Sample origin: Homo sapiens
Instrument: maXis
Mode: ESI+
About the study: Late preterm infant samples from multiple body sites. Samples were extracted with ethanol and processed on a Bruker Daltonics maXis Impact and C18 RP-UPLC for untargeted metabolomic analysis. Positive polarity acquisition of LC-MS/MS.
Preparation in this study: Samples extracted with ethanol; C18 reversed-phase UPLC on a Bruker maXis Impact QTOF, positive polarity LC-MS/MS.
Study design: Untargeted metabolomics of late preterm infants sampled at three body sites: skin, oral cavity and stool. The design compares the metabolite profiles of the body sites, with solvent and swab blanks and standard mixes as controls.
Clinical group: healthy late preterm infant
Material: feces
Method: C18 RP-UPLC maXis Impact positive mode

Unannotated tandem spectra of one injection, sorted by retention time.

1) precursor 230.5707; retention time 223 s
strong (>30%): 105.0338 215.0217 149.0591 197.0117 179.0008
medium (5-30%): 160.9905 95.0498 106.0380 150.0623 77.0397 216.0243 163.0271
weak (<5%): 198.0148 181.0379 145.0167 180.0038 100.9910 119.0020 117.0007

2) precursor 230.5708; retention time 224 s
strong (>30%): 105.0339 215.0215 149.0591 197.0110
medium (5-30%): 179.0008 160.9908 95.0495 106.0374 77.0399 216.0259 163.0270 150.0632
weak (<5%): 198.0134 181.0369 180.0040 119.0014 117.0002 145.0164

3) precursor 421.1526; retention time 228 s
strong (>30%): 247.0837 149.0584 229.0737
medium (5-30%): 105.0334 421.1531 211.0625 248.0838 215.0201 181.0485 217.0763 419.2034 150.0620 233.0775 211.0959 167.0665 180.9878 162.9828 419.2425 152.9930 285.0647 197.0102
weak (<5%): 267.0557 230.0761 133.0639 271.0859 149.0288 335.2386 81.0716

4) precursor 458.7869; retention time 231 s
strong (>30%): 233.0779
medium (5-30%): 249.1442 133.0864 153.0923 285.0629 105.0341 149.0576 457.2720 251.1236 251.1599 89.0612 215.0219 283.1099 290.1215 267.0594 99.0845 273.0664 232.0699 87.0451
weak (<5%): 456.2232 99.0477 150.0563 249.1050

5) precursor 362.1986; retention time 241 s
strong (>30%): 163.0747 105.0335
medium (5-30%): 163.1459 149.0576 149.0942 261.1007 95.0844 164.0783 107.0842 137.0944 135.0795 187.1480 109.1004 165.0835 81.0687 230.1256 243.0998
weak (<5%): 131.0851 285.0652 121.0993 97.0675 205.1532 119.0871 106.0369 133.1019 215.0265 197.0133

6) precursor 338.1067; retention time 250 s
strong (>30%): 338.1058 336.2127 197.0123 215.0217 135.0795
medium (5-30%): 265.1412 285.0591 105.0350 105.0713 161.0901 171.0785 302.1738

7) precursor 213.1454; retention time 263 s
strong (>30%): 105.0337 149.0595
medium (5-30%): 95.0492 77.0399 106.0356 150.0619
weak (<5%): 151.0735 133.1010 105.0707 93.0693 81.0713

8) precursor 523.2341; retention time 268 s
strong (>30%): 425.2684 523.2358 426.2687
medium (5-30%): 443.2798 444.2831 521.2903
weak (<5%): 427.2789 159.1169 520.2898 169.0495 151.0343 137.0583 145.1026 170.0543 121.1009 153.0894 149.1328

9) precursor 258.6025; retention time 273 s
strong (>30%): 105.0337 215.0219 163.0755
medium (5-30%): 197.0107 179.0010 106.0371 160.9901 164.0785
weak (<5%): 95.0494 216.0236 198.0123 211.0274 77.0402 229.0410 233.0293

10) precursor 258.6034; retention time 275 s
strong (>30%): 105.0334 163.0746 215.0219
medium (5-30%): 197.0117 179.0008 164.0778 106.0378
weak (<5%): 160.9912 95.0500 77.0405 193.0144 216.0233 211.0274 219.0125 191.0607 233.0318 123.0798

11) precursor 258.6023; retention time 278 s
strong (>30%): 105.0338 215.0221 197.0117 163.0747
medium (5-30%): 179.0014 162.1121 160.9905 85.0298 106.0371 164.0783 216.0236
weak (<5%): 144.1006 233.0342 95.0484 105.0703 198.0150 191.0580 119.0834 133.0176 180.0041 131.0020 123.0434 151.0268 173.0484 133.1011 149.0112 93.0706 103.0376

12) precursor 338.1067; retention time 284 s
strong (>30%): 338.1050
medium (5-30%): 197.0137 287.1179 275.1959 107.0851
